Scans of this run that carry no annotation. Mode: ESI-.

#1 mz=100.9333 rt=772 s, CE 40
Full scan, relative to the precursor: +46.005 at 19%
83.931 | 18
92.087 | 5
100.933 | 999

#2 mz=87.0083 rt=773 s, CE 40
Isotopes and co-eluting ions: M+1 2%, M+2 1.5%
51.033 | 88
57.745 | 82
62.366 | 75
82.229 | 107
87.008 | 999

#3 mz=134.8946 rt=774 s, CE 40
92.083 | 35
99.926 | 81
101.863 | 5
134.895 | 999

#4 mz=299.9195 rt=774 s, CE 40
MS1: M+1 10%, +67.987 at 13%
57.498 | 699
59.298 | 699
99.926 | 999
141.457 | 723
145.527 | 876
159.973 | 727

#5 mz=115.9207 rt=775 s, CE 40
89.014 | 33
97.931 | 86
99.926 | 999
115.921 | 115

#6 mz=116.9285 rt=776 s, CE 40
99.926 | 361
100.926 | 10
116.929 | 999

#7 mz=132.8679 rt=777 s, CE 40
67.968 | 14
106.040 | 13
118.001 | 10
132.868 | 999

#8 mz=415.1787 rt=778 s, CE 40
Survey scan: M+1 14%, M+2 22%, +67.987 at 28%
76.017 | 106
92.084 | 161
92.889 | 106
99.926 | 263
100.934 | 222
115.921 | 246
116.929 | 999
227.990 | 103
232.910 | 105
415.179 | 147

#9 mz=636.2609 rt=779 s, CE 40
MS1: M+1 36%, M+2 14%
92.084 | 54
99.926 | 71
116.929 | 999

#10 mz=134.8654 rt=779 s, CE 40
65.014 | 10
65.998 | 10
92.084 | 10
99.926 | 109
110.066 | 8
134.866 | 999

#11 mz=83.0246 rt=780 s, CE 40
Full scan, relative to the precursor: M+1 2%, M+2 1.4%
53.971 | 9
66.959 | 13
68.001 | 12
83.025 | 999

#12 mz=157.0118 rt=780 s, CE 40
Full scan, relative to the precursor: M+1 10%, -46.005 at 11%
54.878 | 118
69.225 | 111
89.024 | 999
109.910 | 108
134.453 | 118

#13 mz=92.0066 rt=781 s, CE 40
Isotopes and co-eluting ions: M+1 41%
65.014 | 999

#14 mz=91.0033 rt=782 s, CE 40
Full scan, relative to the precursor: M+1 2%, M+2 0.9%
52.086 | 810
53.098 | 994
65.014 | 999
68.869 | 843
84.075 | 906

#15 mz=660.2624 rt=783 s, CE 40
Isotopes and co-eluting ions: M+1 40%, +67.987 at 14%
62.016 | 35
92.082 | 192
116.115 | 41
116.929 | 999
241.049 | 41
241.073 | 58
443.794 | 43

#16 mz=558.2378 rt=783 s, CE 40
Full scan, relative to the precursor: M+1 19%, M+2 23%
78.959 | 999
81.045 | 420
92.082 | 486
152.996 | 448
162.086 | 538
204.774 | 434
303.234 | 850
500.280 | 681

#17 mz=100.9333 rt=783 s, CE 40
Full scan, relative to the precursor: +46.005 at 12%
83.930 | 15
92.083 | 21
100.933 | 999

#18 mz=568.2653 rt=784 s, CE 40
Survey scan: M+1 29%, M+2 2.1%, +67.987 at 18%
57.022 | 47
59.013 | 99
78.958 | 977
92.085 | 76
140.012 | 125
152.996 | 50
189.851 | 46
196.038 | 265
283.265 | 117
303.233 | 999
340.858 | 56
402.667 | 59
500.280 | 887

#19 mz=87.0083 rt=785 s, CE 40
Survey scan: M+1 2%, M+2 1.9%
61.665 | 98
67.077 | 105
68.051 | 98
87.008 | 999

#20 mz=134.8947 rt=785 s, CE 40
92.081 | 5
99.926 | 83
134.895 | 999

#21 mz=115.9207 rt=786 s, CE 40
89.014 | 32
97.931 | 70
99.926 | 999
115.921 | 58

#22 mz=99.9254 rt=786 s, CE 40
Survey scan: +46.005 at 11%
63.940 | 10
85.009 | 10
97.931 | 42
99.926 | 999

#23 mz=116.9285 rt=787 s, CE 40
92.085 | 15
99.926 | 342
116.929 | 999

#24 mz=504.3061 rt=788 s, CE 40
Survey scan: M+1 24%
78.958 | 415
92.082 | 25
92.087 | 27
168.043 | 44
224.070 | 111
258.214 | 24
279.233 | 999
279.260 | 46
504.312 | 164

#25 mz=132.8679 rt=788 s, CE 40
81.047 | 6
92.081 | 8
92.086 | 8
132.868 | 999

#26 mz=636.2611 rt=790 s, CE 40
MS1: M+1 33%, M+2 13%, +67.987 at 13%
92.083 | 37
99.926 | 62
116.929 | 999
117.929 | 22

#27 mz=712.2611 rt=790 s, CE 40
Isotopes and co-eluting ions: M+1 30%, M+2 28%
78.958 | 94
90.933 | 999
92.084 | 664
102.934 | 499
130.940 | 124
146.924 | 314
157.051 | 78

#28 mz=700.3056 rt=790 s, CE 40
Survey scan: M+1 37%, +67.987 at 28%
55.028 | 72
92.084 | 853
112.986 | 999
146.194 | 79
168.971 | 89
170.808 | 83
331.087 | 93

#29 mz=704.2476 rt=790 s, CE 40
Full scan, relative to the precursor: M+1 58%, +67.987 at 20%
61.020 | 34
116.929 | 999
138.891 | 41
323.907 | 42
562.723 | 44
634.020 | 41

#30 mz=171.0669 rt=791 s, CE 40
92.082 | 237
97.931 | 215
99.926 | 999
126.881 | 316
136.862 | 288
141.178 | 298
171.067 | 274

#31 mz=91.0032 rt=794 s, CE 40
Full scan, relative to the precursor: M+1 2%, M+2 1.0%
51.759 | 664
65.014 | 999
69.588 | 683
70.206 | 681

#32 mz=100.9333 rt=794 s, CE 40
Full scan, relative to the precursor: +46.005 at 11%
83.930 | 14
92.084 | 25
100.933 | 999

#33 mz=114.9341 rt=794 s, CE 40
68.995 | 30
69.999 | 8
92.085 | 8
97.931 | 319
114.934 | 999

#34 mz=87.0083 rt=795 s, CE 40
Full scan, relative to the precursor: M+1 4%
52.126 | 112
57.219 | 117
68.651 | 105
87.008 | 999

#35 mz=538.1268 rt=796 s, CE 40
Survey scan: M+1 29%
60.993 | 162
92.084 | 999
99.926 | 804
253.218 | 246
468.375 | 164

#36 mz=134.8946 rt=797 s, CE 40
99.926 | 75
134.895 | 999

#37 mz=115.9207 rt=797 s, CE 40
89.014 | 21
97.931 | 79
99.926 | 999
115.921 | 38

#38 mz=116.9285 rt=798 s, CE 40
99.926 | 360
100.925 | 10
116.929 | 999

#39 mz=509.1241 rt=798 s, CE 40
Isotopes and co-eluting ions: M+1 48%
51.081 | 377
92.082 | 538
99.926 | 999
105.109 | 441
177.904 | 810
452.850 | 459
505.218 | 421

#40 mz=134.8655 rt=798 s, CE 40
99.926 | 208
134.866 | 999

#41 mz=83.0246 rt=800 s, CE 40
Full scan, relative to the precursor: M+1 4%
66.959 | 9
68.001 | 8
83.025 | 999

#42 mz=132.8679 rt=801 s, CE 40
65.014 | 14
91.030 | 10
92.080 | 18
92.086 | 63
115.921 | 10
132.868 | 999

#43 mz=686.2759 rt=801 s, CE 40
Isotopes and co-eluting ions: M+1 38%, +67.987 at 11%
92.087 | 20
99.926 | 79
102.949 | 123
116.929 | 999
118.117 | 20
146.939 | 26
642.017 | 20

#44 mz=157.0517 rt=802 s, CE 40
80.951 | 115
89.024 | 999
99.925 | 106
130.041 | 130

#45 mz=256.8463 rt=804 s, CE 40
60.052 | 47
92.083 | 273
99.926 | 115
116.929 | 999

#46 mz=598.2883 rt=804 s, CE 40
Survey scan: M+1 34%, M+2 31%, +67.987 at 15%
65.956 | 132
67.993 | 129
102.957 | 999
166.955 | 140
222.779 | 152
502.083 | 165
588.919 | 166

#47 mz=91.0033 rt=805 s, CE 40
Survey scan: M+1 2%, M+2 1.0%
52.453 | 423
65.014 | 999

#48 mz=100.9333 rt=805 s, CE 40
83.931 | 18
100.933 | 999

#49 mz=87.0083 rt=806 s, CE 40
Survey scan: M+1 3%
78.310 | 120
87.008 | 999

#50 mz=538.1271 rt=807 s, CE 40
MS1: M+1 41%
53.924 | 174
92.083 | 999
99.926 | 736
106.929 | 157
118.924 | 380
447.209 | 194
478.338 | 198

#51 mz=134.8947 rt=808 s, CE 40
99.926 | 82
134.895 | 999

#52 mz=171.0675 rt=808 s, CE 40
64.954 | 210
68.995 | 315
70.035 | 205
84.941 | 212
99.926 | 999
104.058 | 206
104.895 | 202
126.881 | 361
134.865 | 343
136.863 | 466

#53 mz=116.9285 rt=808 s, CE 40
99.926 | 327
100.926 | 12
116.929 | 999

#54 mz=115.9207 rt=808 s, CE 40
89.014 | 22
97.931 | 86
99.926 | 999
115.921 | 30

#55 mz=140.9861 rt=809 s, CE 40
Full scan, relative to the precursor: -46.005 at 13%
82.954 | 265
92.081 | 967
92.087 | 999
99.056 | 362
99.926 | 332
101.116 | 224
110.896 | 329
112.892 | 513
138.891 | 251

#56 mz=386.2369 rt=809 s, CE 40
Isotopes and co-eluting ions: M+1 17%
50.969 | 102
54.010 | 102
61.925 | 108
79.957 | 783
92.086 | 184
106.969 | 132
106.981 | 210
136.895 | 154
199.851 | 126
201.960 | 104
202.214 | 100
233.986 | 116
302.763 | 112
320.060 | 115
340.330 | 100
347.712 | 130
386.236 | 999

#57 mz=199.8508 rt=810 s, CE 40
78.942 | 93
92.084 | 647
99.925 | 647
199.852 | 999

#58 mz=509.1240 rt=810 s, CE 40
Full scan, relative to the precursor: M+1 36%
51.078 | 276
99.926 | 999
177.903 | 430
241.129 | 283
314.100 | 282

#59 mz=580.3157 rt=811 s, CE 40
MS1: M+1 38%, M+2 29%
59.034 | 235
70.944 | 225
71.923 | 208
78.959 | 216
148.870 | 207
149.047 | 189
305.249 | 999
413.838 | 248
530.325 | 287

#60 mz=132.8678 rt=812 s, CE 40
65.014 | 6
72.049 | 6
82.041 | 6
106.041 | 8
132.868 | 999

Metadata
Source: Canis lupus familiaris
MS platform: Thermo Q Exactive Orbitrap
Study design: Serum metabolomes of diabetic dogs were compared with breed-matched healthy control dogs to test whether they resemble human type 1 diabetes. Untargeted LC-MS was run in positive and negative ion modes.
Material: serum
Run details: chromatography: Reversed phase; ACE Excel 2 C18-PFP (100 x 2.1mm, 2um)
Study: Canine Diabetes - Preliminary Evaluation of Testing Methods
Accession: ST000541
